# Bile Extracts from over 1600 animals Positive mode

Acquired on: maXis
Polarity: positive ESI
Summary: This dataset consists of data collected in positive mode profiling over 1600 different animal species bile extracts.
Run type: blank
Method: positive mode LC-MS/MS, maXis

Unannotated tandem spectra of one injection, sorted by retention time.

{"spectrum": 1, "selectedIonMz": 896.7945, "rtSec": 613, "ions": [[135.0053, 15], [158.9544, 9], [181.9638, 6], [200.9508, 8], [216.9265, 9], [218.9017, 8], [226.8605, 6], [226.9474, 100], [227.9589, 7], [241.0704, 8], [270.9757, 30], [294.8506, 6], [294.9386, 33], [352.8897, 20], [354.8810, 6], [362.8906, 9], [362.9302, 28], [397.9229, 7], [420.8914, 25], [421.2320, 43], [422.2269, 10], [422.8743, 11], [423.9471, 6], [430.9088, 24], [474.9527, 10], [488.8376, 13], [488.8769, 16], [488.9490, 7], [490.8813, 11], [492.9340, 6], [498.8972, 9], [556.8454, 9], [692.8275, 11], [756.4548, 6], [810.5668, 6], [894.6853, 6]]}

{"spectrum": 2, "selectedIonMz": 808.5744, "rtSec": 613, "ions": [[97.0939, 6], [123.1144, 9], [135.0009, 15], [146.9530, 17], [146.9789, 100], [158.9593, 19], [164.9876, 8], [184.0568, 12], [200.9515, 15], [216.8777, 6], [216.9202, 15], [226.9481, 34], [263.2317, 6], [270.9754, 32], [271.9781, 7], [298.0183, 8], [336.9188, 6], [352.8878, 9], [362.9241, 6], [373.9153, 6], [411.0041, 7], [421.1886, 6], [421.2277, 15], [603.5241, 22], [604.5516, 6], [605.5596, 9], [625.5151, 17], [626.5220, 8], [627.4606, 12], [627.5129, 9], [628.5595, 6], [749.5114, 17], [750.4127, 6], [750.5011, 12], [751.4456, 6], [751.5156, 10]]}

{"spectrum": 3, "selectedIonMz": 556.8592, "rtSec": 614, "ions": [[106.9710, 3], [123.1166, 3], [134.0161, 4], [134.9933, 3], [146.9722, 3], [149.0178, 3], [158.9634, 22], [162.0492, 3], [216.9228, 33], [217.0819, 3], [218.9162, 18], [221.0511, 6], [226.9496, 52], [228.9603, 3], [238.9178, 3], [269.9882, 3], [294.9342, 4], [321.0254, 3], [321.0654, 3], [321.1422, 23], [322.1360, 4], [352.8820, 4], [378.1878, 4], [421.1175, 3], [421.2287, 100], [422.2257, 20], [423.2469, 5], [553.4762, 3], [554.2559, 3], [554.4406, 6]]}

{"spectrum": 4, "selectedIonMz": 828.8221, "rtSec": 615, "ions": [[120.9907, 4], [158.9637, 12], [200.9540, 5], [216.9146, 12], [218.9208, 11], [226.9022, 7], [226.9487, 100], [270.9866, 10], [284.9068, 4], [284.9850, 4], [294.9355, 8], [294.9515, 9], [301.1266, 4], [301.1586, 4], [352.8965, 28], [353.9021, 3], [354.8931, 8], [362.8806, 6], [362.9218, 23], [363.9401, 4], [404.9206, 5], [420.8584, 13], [420.8888, 9], [421.1581, 9], [421.2210, 29], [421.8976, 6], [422.2318, 6], [422.8746, 7], [430.9112, 12], [478.9482, 4], [488.8544, 5], [488.8875, 4], [498.8961, 6], [498.9667, 4], [556.8508, 5], [558.8633, 4]]}

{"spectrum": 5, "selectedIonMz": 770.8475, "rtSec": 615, "ions": [[133.0396, 2], [134.9929, 5], [146.9826, 2], [149.0169, 3], [158.9620, 15], [159.9621, 4], [194.9964, 3], [200.9467, 4], [216.9196, 6], [218.9214, 2], [226.9482, 100], [227.9529, 6], [243.9414, 2], [270.9789, 3], [294.8825, 2], [294.9333, 10], [298.0252, 3], [299.1099, 2], [342.8780, 3], [359.2051, 2], [362.9262, 11], [363.9302, 2], [421.2345, 5], [422.2468, 2], [430.9144, 5], [480.8375, 2], [553.4534, 4]]}

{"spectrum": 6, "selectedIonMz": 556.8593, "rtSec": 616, "ions": [[118.0885, 3], [135.0007, 6], [146.9835, 3], [149.0180, 3], [158.9554, 18], [162.0491, 6], [175.8093, 3], [200.9473, 3], [216.8685, 4], [216.9202, 41], [218.9191, 13], [218.9966, 3], [221.0542, 7], [226.9486, 63], [227.9193, 3], [241.1812, 3], [280.1438, 3], [286.9085, 3], [286.9797, 3], [294.9344, 3], [321.1393, 19], [322.1439, 5], [351.0361, 4], [421.2302, 100], [422.2370, 20], [423.1732, 3], [423.2365, 4], [554.4032, 4], [554.5638, 3]]}

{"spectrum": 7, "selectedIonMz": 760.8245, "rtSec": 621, "ions": [[135.0035, 6], [135.0455, 4], [158.9657, 22], [184.0682, 51], [185.0756, 6], [189.0464, 4], [200.9558, 9], [216.9201, 29], [218.9195, 16], [219.0018, 4], [221.0333, 4], [226.9508, 100], [227.9546, 5], [270.9776, 11], [284.0101, 3], [286.9158, 4], [294.9087, 7], [294.9353, 8], [314.9979, 4], [321.1366, 4], [352.8961, 26], [354.8945, 5], [354.9117, 6], [355.8943, 4], [362.9250, 17], [420.8170, 4], [420.8826, 16], [421.1129, 5], [421.2317, 69], [422.2374, 21], [422.8634, 4], [430.9340, 4], [498.9273, 5], [673.4744, 4], [691.5269, 5], [758.5677, 4]]}

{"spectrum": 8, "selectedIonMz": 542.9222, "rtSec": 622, "ions": [[132.9907, 5], [134.0137, 6], [135.0006, 100], [154.9202, 5], [158.9653, 6], [176.0396, 5], [200.9457, 28], [202.9937, 7], [203.0258, 7], [256.2506, 9], [261.0033, 7], [268.1497, 5], [270.9341, 6], [270.9755, 13], [283.2608, 6], [311.1716, 6], [522.3079, 5]]}

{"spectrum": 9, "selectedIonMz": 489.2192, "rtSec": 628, "ions": [[134.9872, 4], [146.9579, 4], [146.9790, 24], [147.9838, 3], [149.0183, 8], [158.9650, 14], [162.0531, 4], [176.0566, 4], [184.9804, 3], [199.0703, 5], [203.0405, 10], [216.9238, 12], [218.9171, 8], [221.0083, 5], [221.0556, 29], [226.9095, 4], [226.9446, 13], [255.0574, 3], [321.1414, 65], [322.1320, 6], [323.1408, 3], [355.1615, 3], [419.0331, 3], [421.1386, 9], [421.2315, 100], [422.2293, 23], [423.2363, 5], [486.4799, 3], [487.2963, 3]]}

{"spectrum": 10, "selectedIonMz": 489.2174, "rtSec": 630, "ions": [[134.9986, 4], [141.0899, 5], [143.0101, 3], [146.9571, 3], [146.9813, 19], [148.0250, 3], [149.0132, 4], [158.9615, 14], [159.9710, 3], [161.0143, 3], [162.0544, 6], [176.0615, 4], [200.9420, 4], [203.0377, 6], [216.9199, 9], [217.0846, 6], [218.9213, 3], [221.0502, 27], [226.8910, 4], [226.9377, 11], [272.0299, 3], [285.1274, 3], [288.1467, 5], [321.1421, 70], [322.1533, 5], [377.2124, 4], [421.2288, 100], [422.0474, 3], [422.1511, 6], [422.2395, 16], [423.2306, 4], [487.3114, 4]]}

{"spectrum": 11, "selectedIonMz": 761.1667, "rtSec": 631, "ions": [[134.9917, 3], [146.9812, 5], [158.9612, 29], [162.0484, 4], [176.0614, 5], [184.0384, 7], [184.0721, 67], [185.0674, 8], [200.9569, 6], [210.0458, 4], [216.9236, 18], [218.9174, 8], [226.9496, 100], [227.9648, 3], [270.9707, 9], [283.9857, 3], [284.9943, 4], [286.9130, 5], [286.9861, 5], [288.0814, 5], [294.9349, 6], [321.1508, 7], [343.2276, 3], [352.9029, 10], [356.0592, 4], [362.9240, 4], [362.9515, 5], [404.9123, 5], [420.8783, 6], [420.9700, 3], [421.2314, 60], [422.2341, 17], [422.9545, 3], [423.2379, 4], [430.8973, 3], [607.5751, 3]]}

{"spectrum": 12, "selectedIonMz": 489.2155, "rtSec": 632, "ions": [[99.0613, 4], [146.9818, 24], [148.0298, 6], [149.0212, 4], [158.9640, 18], [161.0239, 3], [164.9933, 4], [176.0651, 9], [203.0053, 6], [203.0454, 7], [204.0471, 4], [216.9180, 19], [217.0899, 3], [218.9182, 6], [220.9846, 4], [221.0500, 18], [226.9465, 11], [265.0880, 4], [321.1421, 55], [322.1331, 6], [323.1364, 5], [421.1606, 15], [421.2261, 100], [422.2328, 20]]}

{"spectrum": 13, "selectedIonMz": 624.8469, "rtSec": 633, "ions": [[135.0041, 6], [149.0253, 2], [158.9636, 18], [216.9196, 26], [217.0746, 2], [218.8895, 3], [226.9486, 41], [227.9501, 5], [230.0452, 2], [270.9684, 5], [284.9842, 4], [294.9409, 4], [299.1736, 2], [321.1382, 6], [352.8801, 2], [372.8638, 2], [421.1209, 4], [421.2295, 93], [422.0917, 3], [422.1756, 3], [422.2210, 11], [423.2409, 2], [430.9141, 2], [437.2104, 2], [475.9884, 4], [477.9885, 5], [490.9439, 3], [539.9762, 3], [540.0052, 6], [557.9323, 2], [558.0215, 4], [621.3992, 4], [621.8283, 4], [621.8999, 8], [622.0312, 100], [623.0167, 13]]}

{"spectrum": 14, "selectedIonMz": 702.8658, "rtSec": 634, "ions": [[135.0000, 4], [158.9619, 26], [226.9492, 100], [227.9512, 8], [243.9348, 2], [294.9353, 7], [296.9969, 2], [298.0212, 2], [321.1429, 3], [355.0353, 2], [362.9213, 11], [421.2275, 6], [422.2067, 3], [422.2442, 2], [430.9098, 2], [433.0096, 3]]}

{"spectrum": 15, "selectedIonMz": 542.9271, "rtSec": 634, "ions": [[132.9867, 6], [134.0186, 14], [135.0000, 100], [200.9522, 28], [226.9556, 7], [231.1727, 6], [268.9968, 5], [270.9758, 29], [336.9934, 7], [437.2745, 6]]}

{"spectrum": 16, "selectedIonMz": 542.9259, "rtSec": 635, "ions": [[134.0135, 7], [134.8965, 3], [135.0008, 100], [136.0036, 5], [162.0535, 5], [200.9503, 11], [202.9827, 6], [226.9481, 5], [268.9360, 4], [270.9770, 25], [325.2195, 3], [381.9442, 4], [448.3015, 3]]}

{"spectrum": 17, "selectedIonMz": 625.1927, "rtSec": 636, "ions": [[134.9967, 11], [146.9606, 6], [146.9805, 11], [148.9341, 6], [158.9627, 25], [200.9463, 7], [203.0473, 7], [216.9240, 32], [217.0824, 8], [218.0669, 6], [218.9064, 8], [221.0492, 12], [226.9530, 65], [230.1548, 5], [241.9698, 6], [289.8362, 5], [297.2701, 7], [321.1094, 7], [321.1412, 33], [322.1546, 10], [326.8963, 5], [350.9562, 5], [393.9699, 8], [421.2281, 100], [422.2289, 25], [423.2330, 8], [475.9953, 7], [477.9886, 6], [478.9716, 6], [512.3006, 5], [539.9962, 7], [621.9050, 5], [621.9561, 6], [622.0242, 69], [622.9833, 8], [623.0278, 23]]}

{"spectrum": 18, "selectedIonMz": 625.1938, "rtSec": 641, "ions": [[125.9874, 4], [135.0042, 12], [149.0133, 5], [158.9630, 23], [175.0295, 5], [176.0614, 6], [200.9567, 6], [203.0388, 6], [216.9167, 34], [217.0795, 6], [218.9059, 6], [226.9484, 27], [241.1733, 4], [270.9814, 8], [285.0481, 4], [289.9486, 4], [297.2731, 4], [321.1410, 28], [322.1535, 7], [352.8894, 7], [413.9798, 5], [421.0831, 6], [421.2259, 100], [422.1885, 7], [422.2367, 21], [423.2355, 5], [475.9941, 8], [539.9951, 9], [541.0226, 7], [558.0328, 4], [621.8834, 5], [621.9318, 5], [622.0344, 45], [622.8910, 4], [622.9722, 9], [623.0212, 16]]}

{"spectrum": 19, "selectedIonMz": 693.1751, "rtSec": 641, "ions": [[135.0023, 9], [149.0157, 6], [158.9473, 14], [162.0449, 6], [176.0527, 4], [177.0489, 4], [200.9428, 5], [203.0372, 4], [216.8704, 5], [216.9201, 21], [218.0722, 4], [218.8943, 4], [218.9191, 7], [221.0485, 4], [226.9473, 68], [244.9900, 4], [270.9818, 8], [284.9929, 3], [286.0246, 5], [294.9408, 6], [311.2885, 6], [321.1280, 11], [321.1494, 10], [322.1464, 6], [327.1949, 4], [352.8907, 4], [356.0713, 4], [362.9353, 7], [421.0999, 5], [421.2271, 100], [422.2287, 20], [691.5011, 5]]}

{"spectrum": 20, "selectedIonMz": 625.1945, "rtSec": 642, "ions": [[134.9973, 10], [146.9827, 10], [148.0330, 4], [149.0020, 6], [158.9638, 28], [167.0670, 4], [200.9471, 4], [206.9644, 6], [207.0390, 4], [216.8795, 4], [216.9186, 19], [217.0117, 8], [218.9156, 7], [221.0518, 4], [226.9482, 41], [227.9475, 5], [229.1140, 5], [283.2659, 5], [284.0070, 6], [286.9768, 5], [292.9289, 4], [297.2756, 6], [317.2602, 4], [321.0824, 4], [321.1428, 28], [322.1424, 5], [351.9581, 4], [354.9506, 4], [421.1270, 5], [421.2291, 100], [422.2367, 24], [476.0004, 8], [540.0172, 7], [622.0001, 35], [622.9818, 7], [623.0337, 10]]}

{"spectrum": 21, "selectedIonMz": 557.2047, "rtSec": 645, "ions": [[101.0967, 4], [135.0013, 4], [146.9766, 13], [158.9577, 10], [176.0678, 4], [177.0583, 3], [203.0446, 6], [204.0501, 3], [216.9243, 10], [218.9076, 4], [221.0547, 14], [226.9152, 5], [226.9528, 15], [321.1406, 27], [322.1419, 8], [421.2282, 100], [422.2399, 21], [492.2558, 3], [555.4249, 3]]}

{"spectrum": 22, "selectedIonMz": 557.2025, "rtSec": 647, "ions": [[132.9785, 4], [135.0018, 7], [146.9772, 16], [149.0168, 7], [156.0829, 3], [158.9214, 4], [158.9398, 4], [158.9636, 22], [172.9726, 4], [176.0304, 3], [203.0440, 4], [216.9229, 13], [216.9625, 5], [217.0584, 4], [218.0744, 3], [219.0074, 4], [221.0482, 11], [226.9456, 24], [270.9716, 4], [284.9148, 4], [297.1023, 4], [301.2032, 3], [321.1388, 33], [322.1432, 7], [377.2160, 3], [421.2273, 100], [422.2250, 21], [423.2287, 5]]}

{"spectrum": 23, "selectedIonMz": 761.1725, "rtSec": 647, "ions": [[134.9934, 9], [158.9661, 25], [176.0609, 8], [184.0714, 44], [200.9449, 6], [216.9185, 21], [218.9179, 7], [221.0578, 5], [226.9037, 12], [226.9483, 100], [227.9499, 6], [270.9755, 15], [286.0279, 4], [294.9223, 6], [311.0843, 5], [321.1333, 7], [322.1440, 6], [348.9832, 7], [355.9498, 6], [362.9347, 6], [420.8298, 5], [420.8894, 6], [421.1327, 6], [421.2279, 67], [422.2376, 19], [490.9800, 4], [628.5026, 4]]}

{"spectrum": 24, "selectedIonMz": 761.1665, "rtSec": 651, "ions": [[102.1287, 5], [135.0103, 6], [136.0054, 4], [158.9612, 34], [176.0620, 4], [184.0735, 27], [185.0711, 6], [200.9566, 4], [216.9202, 19], [218.9219, 8], [226.9485, 100], [227.9475, 4], [244.9764, 6], [270.9499, 5], [270.9826, 9], [271.9843, 6], [286.9712, 4], [321.1462, 7], [350.9647, 6], [351.0018, 5], [352.8892, 17], [354.8895, 8], [362.9380, 5], [374.9343, 5], [421.1696, 10], [421.2284, 96], [422.1754, 14], [422.2324, 22], [423.2297, 5], [447.9014, 5]]}

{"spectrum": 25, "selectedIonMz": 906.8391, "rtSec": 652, "ions": [[135.0023, 8], [158.9611, 23], [172.1290, 6], [203.0069, 6], [226.9517, 100], [227.9511, 10], [270.9789, 9], [294.9367, 16], [298.0256, 9], [300.0016, 5], [321.1706, 5], [339.1261, 5], [362.8430, 4], [362.9258, 59], [363.0084, 4], [363.9062, 5], [363.9385, 6], [421.2249, 9], [430.9057, 62], [434.0044, 5], [443.9431, 5], [498.8867, 11], [566.8552, 5], [634.8032, 5]]}

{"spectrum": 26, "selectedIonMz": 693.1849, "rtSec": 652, "ions": [[134.9985, 6], [146.9828, 8], [149.0196, 5], [150.9743, 3], [158.9631, 20], [216.9187, 17], [218.9858, 5], [221.0557, 6], [226.9249, 9], [226.9514, 46], [243.0100, 3], [270.9829, 5], [284.0097, 4], [284.9106, 4], [284.9869, 5], [286.0317, 3], [299.1791, 5], [311.2756, 4], [321.1407, 11], [352.9030, 4], [420.8938, 4], [421.1413, 9], [421.2284, 100], [422.2360, 24], [423.2357, 3]]}

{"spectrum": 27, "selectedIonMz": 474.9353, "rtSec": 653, "ions": [[119.9528, 4], [123.0248, 4], [134.0118, 8], [134.9723, 12], [135.0022, 100], [135.9797, 4], [158.9649, 10], [162.0452, 4], [179.0549, 4], [200.9467, 7], [204.0542, 5], [204.9826, 4], [220.9427, 4], [270.9805, 13], [473.3401, 5]]}

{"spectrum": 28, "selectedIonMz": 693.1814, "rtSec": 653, "ions": [[134.9828, 5], [135.0022, 5], [146.9806, 7], [148.9898, 6], [154.1294, 4], [158.9184, 4], [158.9628, 28], [162.0446, 4], [176.0673, 4], [200.9526, 6], [203.0427, 5], [216.9123, 15], [218.9243, 12], [219.0458, 4], [221.0559, 4], [226.9503, 53], [270.9720, 4], [285.9203, 4], [286.9767, 4], [287.0027, 5], [287.9615, 4], [294.9358, 4], [309.2383, 4], [311.2912, 4], [321.1364, 27], [339.3198, 6], [354.9807, 4], [421.2326, 100], [422.1572, 4], [422.2319, 28], [423.2402, 4]]}

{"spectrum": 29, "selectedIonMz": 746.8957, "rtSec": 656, "ions": [[118.8939, 5], [134.9991, 31], [158.9632, 10], [162.0568, 8], [174.1155, 5], [176.0643, 6], [200.9530, 30], [203.9979, 6], [226.9468, 21], [268.9547, 6], [269.9594, 4], [269.9963, 7], [270.9727, 100], [271.9833, 6], [294.9373, 5], [314.9791, 5], [321.0695, 5], [321.1346, 11], [336.9072, 6], [336.9371, 5], [340.0301, 5], [342.0528, 5], [350.1609, 5], [364.9364, 6], [406.9480, 10], [421.1124, 5], [421.2310, 52], [422.1842, 6], [422.2386, 15], [474.9138, 5], [696.9362, 5]]}

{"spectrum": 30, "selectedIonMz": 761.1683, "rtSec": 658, "ions": [[135.0028, 13], [158.9242, 6], [158.9559, 18], [184.0418, 6], [184.0689, 46], [186.0770, 7], [200.9586, 7], [216.9232, 17], [226.9505, 53], [270.9675, 8], [282.9399, 6], [321.1473, 15], [352.8921, 8], [362.9175, 7], [421.2256, 100], [422.2327, 24], [424.1638, 5], [490.0895, 5], [758.2454, 5]]}
